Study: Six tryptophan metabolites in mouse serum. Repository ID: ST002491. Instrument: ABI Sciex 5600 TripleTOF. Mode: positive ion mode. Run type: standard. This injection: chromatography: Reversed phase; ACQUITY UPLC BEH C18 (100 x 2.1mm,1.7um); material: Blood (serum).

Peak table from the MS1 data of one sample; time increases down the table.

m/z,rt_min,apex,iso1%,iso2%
108.082,15.11,4.0e2,-,-
53.014,15.11,2.8e2,-,-
754.596,15.24,7.5e2,-,-
387.299,15.24,7.4e2,-,-
128.958,15.24,6.2e2,-,-
424.261,15.28,1.0e3,-,-
128.107,15.28,2.7e2,-,-
388.669,15.37,5.4e2,-,-
387.572,15.37,5.3e2,-,-
383.978,15.37,5.3e2,-,-
389.735,15.37,4.0e2,-,-
136.111,15.41,3.2e2,-,-
250.178,15.45,6.0e2,-,-
353.156,15.50,7.1e2,-,-
388.947,15.50,6.1e2,-,-
108.080,15.54,7.4e2,-,-
795.049,15.54,6.7e2,-,-
384.525,15.54,3.5e2,-,-
85.939,15.58,7.6e2,-,-
385.616,15.58,1.2e2,-,-
243.882,15.63,8.2e2,-,-
145.953,15.63,4.0e2,-,-
471.725,15.67,6.6e2,-,-
84.497,15.67,2.2e2,-,-
98.000,15.71,6.1e2,-,-
487.361,15.76,1.1e3,-,-
889.519,15.76,1.0e3,-,-
361.163,15.76,9.7e2,-,-
60.045,15.76,6.6e2,-,-
407.338,15.76,2.4e2,-,-
85.941,15.80,5.2e2,-,-
70.990,15.80,2.2e2,-,-
400.266,15.84,8.4e2,-,-
814.579,15.84,6.3e2,-,-
443.332,15.89,1.1e3,-,-
863.633,15.89,1.1e3,-,-
825.551,15.89,1.1e3,-,-
774.652,15.89,4.7e2,-,-
405.288,15.93,8.6e2,-,-
100.956,16.02,5.3e2,-,-
391.337,16.06,9.3e2,-,-
814.071,16.10,6.1e2,-,-
90.506,16.15,4.3e2,-,-
388.943,16.15,4.0e2,-,-
118.085,16.15,3.5e2,-,-
408.255,16.19,8.0e2,-,-
79.000,16.23,3.3e2,-,-
603.541,16.27,1.1e3,-,-
84.994,16.27,7.5e2,-,-
661.305,16.27,6.2e2,-,-
787.710,16.32,1.0e3,-,-
816.820,16.32,9.4e2,-,-
69.993,16.32,4.7e2,-,-
387.571,16.32,4.6e2,-,-
385.458,16.32,4.6e2,-,-
882.480,16.36,7.3e2,-,-
409.753,16.36,6.6e2,-,-
384.252,16.40,8.8e2,-,-
441.212,16.40,6.5e2,-,-
758.139,16.40,5.8e2,-,-
56.012,16.40,2.8e2,-,-
70.992,16.40,2.8e2,-,-
801.666,16.45,9.1e2,-,-
143.958,16.45,6.3e2,-,-
136.113,16.45,4.9e2,-,-
804.049,16.49,1.1e3,-,-
416.791,16.49,1.0e3,-,-
759.186,16.49,9.5e2,-,-
851.553,16.49,8.0e2,-,-
228.194,16.49,7.0e2,-,-
217.104,16.49,6.4e2,-,-
425.283,16.49,6.4e2,-,-
53.013,16.49,2.7e2,-,-
195.099,16.49,2.6e2,-,-
383.975,16.49,2.2e2,-,-
815.008,16.53,6.5e2,-,-
479.337,16.58,1.1e3,-,-
826.057,16.58,1.1e3,-,-
728.556,16.58,9.7e2,-,-
772.075,16.58,9.2e2,-,-
309.132,16.58,8.4e2,-,-
820.075,16.58,7.1e2,-,-
391.778,16.58,6.0e2,-,-
125.962,16.58,5.1e2,-,-
838.556,16.62,9.2e2,-,-
384.327,16.62,8.5e2,-,-
226.178,16.62,5.1e2,-,-
186.225,16.62,3.1e2,-,-
124.086,16.71,8.8e2,-,-
407.257,16.71,7.3e2,-,-
98.961,16.71,6.7e2,-,-
407.752,16.71,5.0e2,-,-
818.074,16.75,9.8e2,-,-
126.958,16.75,8.4e2,-,-
378.355,16.75,7.3e2,-,-
472.726,16.79,8.0e2,-,-
846.628,16.79,4.7e2,-,-
920.215,16.84,7.4e2,-,-
85.941,16.84,5.6e2,-,-
423.768,16.84,4.2e2,-,-
123.099,16.84,3.1e2,-,-
359.315,16.88,1.1e3,-,-
413.780,16.88,1.0e3,-,-
848.552,16.88,7.8e2,-,-
898.168,16.88,6.9e2,-,-
341.304,16.92,1.0e3,-,-
126.960,16.92,1.0e3,-,-
250.177,16.92,4.1e2,-,-
128.106,16.92,2.7e2,-,-
394.352,16.97,9.6e2,-,-
338.169,16.97,8.6e2,-,-
798.540,17.01,1.1e3,-,-
877.525,17.01,9.8e2,-,-
397.837,17.01,9.5e2,-,-
807.579,17.01,9.4e2,-,-
425.276,17.01,9.2e2,-,-
794.550,17.05,9.2e2,-,-
338.345,17.05,5.6e2,-,-
407.757,17.10,1.1e3,-,-
435.261,17.10,1.0e3,-,-
391.334,17.10,4.6e2,-,-
409.760,17.14,1.1e3,-,-
822.589,17.14,7.4e2,-,-
790.532,17.14,7.0e2,-,-
340.185,17.14,6.9e2,-,-
421.264,17.14,5.3e2,-,-
387.575,17.14,3.2e2,-,-
718.560,17.18,9.8e2,-,-
814.675,17.18,9.6e2,84,-
777.608,17.18,8.2e2,-,-
849.554,17.18,8.0e2,-,-
126.964,17.18,7.6e2,-,-
404.786,17.18,7.1e2,-,-
115.964,17.18,5.7e2,-,-
849.619,17.22,1.1e3,-,-
471.730,17.22,9.2e2,-,-
435.770,17.27,8.5e2,-,-
420.765,17.27,8.4e2,-,-
851.581,17.27,6.8e2,-,-
108.080,17.27,6.1e2,-,-
182.962,17.27,4.9e2,-,-
392.282,17.31,7.1e2,-,-
794.566,17.35,1.1e3,-,-
603.538,17.35,9.2e2,-,-
823.088,17.35,4.2e2,-,-
100.956,17.35,3.9e2,-,-
446.765,17.40,7.5e2,-,-
788.664,17.40,7.2e2,-,-
790.678,17.40,7.1e2,-,-
432.259,17.40,5.7e2,-,-
138.975,17.40,4.9e2,-,-
118.085,17.40,4.8e2,-,-
577.522,17.44,8.2e2,-,-
391.284,17.44,8.2e2,-,-
746.556,17.44,6.9e2,-,-
504.343,17.48,1.1e3,-,-
813.559,17.48,9.9e2,-,-
755.575,17.48,9.9e2,-,-
865.517,17.48,8.8e2,-,-
799.548,17.48,7.9e2,-,-
863.631,17.48,7.0e2,-,-
99.969,17.48,4.4e2,-,-
809.054,17.53,1.0e3,-,-
399.307,17.53,6.0e2,-,-
603.529,17.57,1.0e3,-,-
423.760,17.57,8.7e2,-,-
508.368,17.57,7.6e2,-,-
467.371,17.61,9.1e2,-,-
802.617,17.61,8.0e2,-,-
849.570,17.61,6.2e2,-,-
842.595,17.61,5.1e2,-,-
84.497,17.61,2.6e2,-,-
400.276,17.66,9.0e2,-,-
806.072,17.66,8.9e2,-,-
435.764,17.66,7.9e2,-,-
441.208,17.66,6.2e2,-,-
195.102,17.66,6.2e2,-,-
432.761,17.66,6.1e2,-,-
145.953,17.66,6.1e2,-,-
862.617,17.66,4.9e2,-,-
390.009,17.66,1.2e2,-,-
825.562,17.70,1.1e3,-,-
797.092,17.70,7.5e2,-,-
53.013,17.70,4.3e2,-,-
70.991,17.70,1.9e2,-,-
425.781,17.74,1.1e3,-,-
420.268,17.74,6.1e2,-,-
821.885,17.74,5.7e2,-,-
243.885,17.74,4.9e2,-,-
833.076,17.79,9.4e2,-,-
150.127,17.79,6.3e2,-,-
384.248,17.79,3.6e2,-,-
877.508,17.83,7.0e2,-,-
407.254,17.83,6.4e2,-,-
409.755,17.83,6.1e2,-,-
320.165,17.83,4.2e2,-,-
391.283,17.87,9.3e2,-,-
309.132,17.87,8.9e2,-,-
783.059,17.92,7.2e2,-,-
721.590,17.96,1.1e3,-,-
810.101,17.96,1.0e3,-,-
801.674,17.96,8.8e2,-,-
840.071,17.96,7.9e2,54,-
844.516,18.00,1.1e3,-,-
363.177,18.00,9.4e2,-,-
661.318,18.04,1.1e3,-,-
898.170,18.04,9.9e2,-,-
849.059,18.04,9.6e2,-,-
932.503,18.04,7.6e2,-,-
745.586,18.04,6.8e2,-,-
443.336,18.09,1.1e3,-,-
838.567,18.09,1.1e3,-,-
228.194,18.09,1.0e3,-,-
471.729,18.09,7.5e2,-,-
846.640,18.13,9.6e2,-,-
99.968,18.13,4.0e2,-,-
728.554,18.17,9.8e2,-,-
793.068,18.17,9.5e2,-,-
446.265,18.17,9.1e2,-,-
421.262,18.17,8.4e2,-,-
760.684,18.17,8.2e2,-,-
384.252,18.22,3.4e2,-,-
90.507,18.22,2.5e2,-,-
821.643,18.26,5.0e2,-,-
823.090,18.30,1.0e3,-,-
496.417,18.30,8.4e2,-,-
369.297,18.30,7.7e2,-,-
789.552,18.35,1.1e3,-,-
384.827,18.35,5.1e2,-,-
128.106,18.35,3.9e2,-,-
801.565,18.39,1.1e3,-,-
279.090,18.39,5.2e2,-,-
136.114,18.39,4.1e2,-,-
436.396,18.43,6.7e2,-,-
69.993,18.43,5.6e2,-,-
508.363,18.48,7.5e2,-,-
53.013,18.48,5.0e2,-,-
469.185,18.48,4.0e2,-,-
409.754,18.52,9.1e2,-,-
813.063,18.52,5.3e2,-,-
60.045,18.52,5.0e2,-,-
338.171,18.56,1.1e3,-,-
823.635,18.56,9.0e2,-,-
143.958,18.56,6.1e2,-,-
420.264,18.61,9.0e2,-,-
98.000,18.61,4.0e2,-,-
228.193,18.65,1.0e3,-,-
877.574,18.65,9.4e2,-,-
78.998,18.65,2.4e2,-,-
56.011,18.65,2.0e2,-,-
446.761,18.69,1.1e3,-,-
577.515,18.69,8.4e2,-,-
158.960,18.69,4.0e2,-,-
829.618,18.74,1.1e3,-,-
182.959,18.74,5.7e2,-,-
309.130,18.78,1.0e3,-,-
118.083,18.78,7.4e2,-,-
90.507,18.78,2.8e2,-,-
184.987,18.82,6.0e2,-,-
446.266,18.86,1.0e3,-,-
862.622,18.86,8.8e2,-,-
69.994,18.86,5.0e2,-,-
353.157,18.86,4.3e2,-,-
956.501,18.91,1.1e3,-,-
841.053,18.91,7.9e2,-,-
816.837,18.95,1.1e3,-,-
891.539,18.95,9.9e2,-,-
807.999,18.95,9.4e2,-,-
883.495,18.95,5.6e2,-,-
99.968,18.95,3.8e2,-,-
843.468,18.99,1.1e3,-,-
806.567,18.99,1.0e3,-,-
445.759,18.99,5.6e2,-,-
835.057,19.04,9.7e2,-,-
892.525,19.04,7.1e2,196,-
250.178,19.12,6.5e2,-,-
217.107,19.12,5.7e2,-,-
213.109,19.12,5.7e2,-,-
800.553,19.12,5.4e2,-,-
441.204,19.12,3.6e2,-,-
195.099,19.12,3.6e2,-,-
882.485,19.17,8.3e2,-,-
371.314,19.17,6.2e2,-,-
507.361,19.21,8.5e2,-,-
78.999,19.21,2.9e2,-,-
105.954,19.21,2.2e2,-,-
416.255,19.25,5.0e2,-,-
53.844,19.25,1.4e2,-,-
903.521,19.30,5.8e2,-,-
335.124,19.30,5.5e2,-,-
103.955,19.30,2.9e2,-,-
429.766,19.30,1.7e2,-,-
158.003,19.30,1.5e2,-,-
603.531,19.34,3.6e2,-,-
243.884,19.38,5.0e2,-,-
130.931,19.38,6.7e1,-,-
239.090,19.43,3.0e2,-,-
215.888,19.43,2.8e2,-,-
225.911,19.43,2.6e2,-,-
313.812,19.47,3.6e2,-,-
331.887,19.47,3.4e2,-,-
290.857,19.47,3.4e2,-,-
312.806,19.47,2.8e2,-,-
353.833,19.47,2.8e2,-,-
184.885,19.47,1.7e2,-,-
254.909,19.47,1.7e2,-,-
286.883,19.47,1.3e2,-,-
261.129,19.47,9.0e1,-,-
212.880,19.51,7.6e2,-,-
253.907,19.51,5.2e2,-,-
213.887,19.51,4.5e2,-,-
429.733,19.51,3.0e2,-,-
370.833,19.56,7.4e2,33,-
239.888,19.56,2.6e2,-,-
245.855,19.56,2.1e2,-,-
285.822,19.56,1.9e2,-,-
368.839,19.56,1.5e2,-,-
282.910,19.56,1.0e2,-,-
283.825,19.60,2.8e2,-,-
286.830,19.60,2.0e2,-,-
349.786,19.60,1.9e2,-,-
403.807,19.60,1.5e2,-,-
479.707,19.64,3.3e2,-,-
436.338,19.64,2.5e2,-,-
284.833,19.64,2.5e2,-,-
480.710,19.64,1.9e2,-,-
596.632,19.64,1.8e2,-,-
150.929,19.64,1.6e2,-,-
436.708,19.64,1.5e2,-,-
265.858,19.64,1.4e2,-,-
260.886,19.64,1.4e2,-,-
137.986,19.64,1.1e2,-,-
210.886,19.64,1.1e2,-,-
399.760,19.68,2.1e2,-,-
388.728,19.68,1.8e2,-,-
280.866,19.68,1.5e2,-,-
343.837,19.68,9.7e1,-,-
434.713,19.73,3.6e2,-,-
642.639,19.73,2.4e2,-,-
140.988,19.73,1.6e2,-,-
486.681,19.73,1.4e2,-,-
260.869,19.77,5.0e2,-,-
261.860,19.77,1.8e2,-,-
197.500,19.77,1.4e2,-,-
560.683,19.81,2.9e2,-,-
451.717,19.81,2.3e2,-,-
